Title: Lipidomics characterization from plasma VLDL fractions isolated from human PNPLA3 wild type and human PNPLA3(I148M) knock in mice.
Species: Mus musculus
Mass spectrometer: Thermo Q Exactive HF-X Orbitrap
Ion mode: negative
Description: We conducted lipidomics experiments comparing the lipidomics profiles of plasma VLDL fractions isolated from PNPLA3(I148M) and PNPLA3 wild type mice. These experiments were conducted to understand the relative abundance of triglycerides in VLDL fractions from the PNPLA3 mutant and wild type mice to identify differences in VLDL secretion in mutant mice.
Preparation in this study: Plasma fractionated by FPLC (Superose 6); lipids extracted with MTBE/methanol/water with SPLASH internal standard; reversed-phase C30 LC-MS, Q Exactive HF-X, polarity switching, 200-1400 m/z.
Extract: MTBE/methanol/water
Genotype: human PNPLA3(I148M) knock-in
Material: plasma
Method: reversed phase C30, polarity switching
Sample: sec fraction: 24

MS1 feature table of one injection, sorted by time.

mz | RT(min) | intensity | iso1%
312.911 | 16.73 | 1.1e5 | -
840.945 | 16.73 | 9.4e4 | -
339.905 | 16.73 | 9.1e4 | -
317.966 | 16.73 | 6.7e4 | -
735.582 | 16.75 | 1.5e5 | -
235.919 | 16.75 | 8.9e4 | -
731.624 | 16.75 | 7.4e4 | -
362.942 | 16.77 | 7.7e4 | -
313.047 | 16.77 | 7.5e4 | -
413.091 | 16.77 | 7.4e4 | -
482.466 | 16.77 | 7.2e4 | -
454.435 | 16.77 | 6.0e4 | -
249.118 | 16.78 | 8.1e4 | -
203.060 | 16.78 | 7.7e4 | -
245.989 | 16.78 | 7.2e4 | -
367.907 | 16.78 | 6.6e4 | -
238.008 | 16.78 | 6.5e4 | -
484.955 | 16.80 | 1.0e5 | -
472.936 | 16.80 | 6.5e4 | -
248.730 | 16.81 | 1.2e5 | -
208.073 | 16.81 | 9.9e4 | -
793.630 | 16.81 | 6.6e4 | -
843.660 | 16.82 | 9.5e4 | -
640.810 | 16.84 | 9.1e4 | -
425.401 | 16.84 | 7.8e4 | -
288.937 | 16.84 | 7.6e4 | -
375.164 | 16.84 | 6.5e4 | -
250.160 | 16.86 | 8.5e4 | -
610.843 | 16.87 | 7.2e4 | -
224.955 | 16.89 | 1.4e5 | -
582.882 | 16.89 | 6.4e4 | -
778.577 | 16.90 | 1.2e5 | 78
247.983 | 16.91 | 1.1e5 | -
315.082 | 16.91 | 8.8e4 | -
209.154 | 16.93 | 8.1e4 | -
278.111 | 16.93 | 7.4e4 | -
690.956 | 16.93 | 6.2e4 | -
358.899 | 16.94 | 1.4e5 | -
350.868 | 16.94 | 1.3e5 | -
624.860 | 16.94 | 8.4e4 | -
292.090 | 16.94 | 6.7e4 | -
233.931 | 16.96 | 2.3e5 | -
560.876 | 16.96 | 2.1e5 | -
797.651 | 16.96 | 1.1e5 | -
730.579 | 16.96 | 8.4e4 | -
358.087 | 16.96 | 8.2e4 | -
550.945 | 16.96 | 7.9e4 | -
793.630 | 16.96 | 6.8e4 | -
386.130 | 16.97 | 1.0e5 | -
731.622 | 16.97 | 8.6e4 | -
227.028 | 16.97 | 7.5e4 | -
362.941 | 16.97 | 7.4e4 | -
294.179 | 16.97 | 6.8e4 | -
301.524 | 16.97 | 6.2e4 | -
993.652 | 16.99 | 1.2e5 | -
552.943 | 17.00 | 8.3e4 | -
642.808 | 17.00 | 7.9e4 | -
257.125 | 17.00 | 6.5e4 | -
582.882 | 17.02 | 7.5e4 | -
329.158 | 17.02 | 7.1e4 | -
500.907 | 17.02 | 6.5e4 | -
468.451 | 17.03 | 8.1e4 | -
414.125 | 17.05 | 9.8e4 | -
342.053 | 17.05 | 7.9e4 | -
458.895 | 17.05 | 6.4e4 | -
331.113 | 17.06 | 7.5e4 | -
231.049 | 17.06 | 6.9e4 | -
497.459 | 17.06 | 6.0e4 | -
325.184 | 17.08 | 1.3e5 | -
312.911 | 17.08 | 1.0e5 | -
693.653 | 17.08 | 9.9e4 | -
701.585 | 17.08 | 9.7e4 | -
231.110 | 17.08 | 8.8e4 | -
258.917 | 17.08 | 7.6e4 | -
248.730 | 17.09 | 1.1e5 | -
610.843 | 17.09 | 8.1e4 | -
484.955 | 17.09 | 7.7e4 | -
239.903 | 17.09 | 7.3e4 | -
485.421 | 17.09 | 6.5e4 | -
703.592 | 17.11 | 1.1e5 | -
288.937 | 17.11 | 8.8e4 | -
358.086 | 17.12 | 8.4e4 | -
467.949 | 17.12 | 7.9e4 | -
371.169 | 17.12 | 7.2e4 | -
582.909 | 17.12 | 6.9e4 | -
266.910 | 17.15 | 9.7e4 | -
218.078 | 17.15 | 9.0e4 | -
306.919 | 17.15 | 8.5e4 | -
386.130 | 17.15 | 6.3e4 | -
224.954 | 17.17 | 1.3e5 | -
413.091 | 17.17 | 1.1e5 | -
719.587 | 17.17 | 1.1e5 | -
467.448 | 17.18 | 2.2e5 | -
511.474 | 17.18 | 1.5e5 | -
248.826 | 17.18 | 9.5e4 | -
315.082 | 17.18 | 8.4e4 | -
400.109 | 17.18 | 6.6e4 | -
540.924 | 17.19 | 7.9e4 | -
616.871 | 17.19 | 7.8e4 | -
528.470 | 17.19 | 6.8e4 | -
344.091 | 17.19 | 6.5e4 | -
899.650 | 17.21 | 2.1e5 | 50
457.167 | 17.21 | 8.4e4 | -
372.127 | 17.21 | 8.2e4 | -
497.459 | 17.21 | 6.8e4 | -
427.972 | 17.21 | 6.4e4 | -
230.097 | 17.21 | 6.3e4 | -
772.958 | 17.21 | 6.1e4 | -
793.630 | 17.22 | 9.4e4 | -
771.639 | 17.22 | 6.7e4 | -
292.090 | 17.22 | 6.4e4 | -
260.916 | 17.25 | 1.1e5 | -
358.087 | 17.25 | 8.5e4 | -
690.956 | 17.25 | 7.3e4 | -
482.958 | 17.27 | 9.0e4 | -
247.794 | 17.27 | 8.1e4 | -
219.098 | 17.27 | 7.6e4 | -
375.164 | 17.27 | 6.3e4 | -
249.214 | 17.28 | 1.3e5 | -
329.158 | 17.28 | 8.9e4 | -
250.161 | 17.28 | 8.3e4 | -
756.593 | 17.30 | 1.8e5 | 51
301.115 | 17.30 | 1.1e5 | -
253.089 | 17.30 | 6.7e4 | -
288.936 | 17.30 | 6.5e4 | -
249.002 | 17.31 | 2.5e5 | -
231.110 | 17.33 | 7.7e4 | -
455.411 | 17.33 | 7.2e4 | -
756.946 | 17.34 | 1.1e5 | -
840.945 | 17.34 | 8.7e4 | -
313.047 | 17.36 | 8.8e4 | -
273.120 | 17.37 | 9.2e4 | -
427.157 | 17.37 | 7.1e4 | -
245.989 | 17.37 | 6.9e4 | -
534.932 | 17.39 | 6.4e4 | -
514.894 | 17.40 | 9.5e4 | -
250.964 | 17.40 | 8.1e4 | -
262.124 | 17.40 | 7.7e4 | -
439.889 | 17.40 | 6.9e4 | -
248.938 | 17.41 | 2.4e5 | -
231.048 | 17.41 | 8.1e4 | -
551.542 | 17.43 | 6.9e4 | -
292.090 | 17.43 | 6.5e4 | -
362.876 | 17.44 | 1.4e5 | -
238.932 | 17.44 | 7.1e4 | -
329.159 | 17.47 | 9.8e4 | -
714.624 | 17.47 | 6.2e4 | -
249.010 | 17.49 | 1.5e5 | -
349.875 | 17.49 | 7.8e4 | -
306.919 | 17.49 | 6.9e4 | -
582.881 | 17.50 | 6.7e4 | -
224.954 | 17.52 | 1.3e5 | -
266.910 | 17.52 | 7.3e4 | -
372.127 | 17.53 | 9.0e4 | -
525.490 | 17.53 | 8.1e4 | -
425.401 | 17.53 | 6.5e4 | -
236.106 | 17.55 | 6.9e4 | -
556.502 | 17.55 | 6.2e4 | -
249.023 | 17.56 | 1.6e5 | -
216.118 | 17.56 | 1.1e5 | -
845.676 | 17.56 | 9.2e4 | -
762.603 | 17.56 | 9.1e4 | -
482.467 | 17.56 | 7.9e4 | -
278.111 | 17.58 | 9.0e4 | -
496.483 | 17.58 | 7.7e4 | -
719.586 | 17.58 | 7.0e4 | -
457.167 | 17.58 | 6.0e4 | -
552.943 | 17.58 | 6.0e4 | -
248.730 | 17.59 | 1.2e5 | -
709.648 | 17.59 | 1.0e5 | -
232.932 | 17.59 | 1.0e5 | -
250.160 | 17.59 | 1.0e5 | -
358.899 | 17.59 | 9.8e4 | -
249.214 | 17.59 | 9.7e4 | -
250.964 | 17.59 | 8.5e4 | -
247.983 | 17.59 | 7.2e4 | -
247.794 | 17.59 | 6.5e4 | -
510.497 | 17.62 | 8.0e4 | -
427.156 | 17.62 | 8.0e4 | -
565.557 | 17.62 | 6.9e4 | -
983.841 | 17.63 | 1.3e5 | -
304.914 | 17.63 | 8.9e4 | -
772.958 | 17.63 | 6.5e4 | -
262.124 | 17.63 | 6.2e4 | -
567.536 | 17.65 | 9.0e4 | -
455.411 | 17.65 | 8.5e4 | -
610.843 | 17.65 | 6.3e4 | -
560.876 | 17.66 | 1.6e5 | -
235.919 | 17.66 | 8.3e4 | -
245.989 | 17.68 | 8.7e4 | -
428.102 | 17.68 | 6.4e4 | -
224.952 | 17.71 | 1.5e5 | -
357.153 | 17.71 | 9.2e4 | -
259.936 | 17.74 | 1.2e5 | -
249.117 | 17.75 | 8.2e4 | -
247.795 | 17.77 | 8.1e4 | -
467.948 | 17.77 | 6.3e4 | -
208.073 | 17.78 | 8.8e4 | -
329.158 | 17.78 | 7.4e4 | -
230.097 | 17.78 | 7.0e4 | -
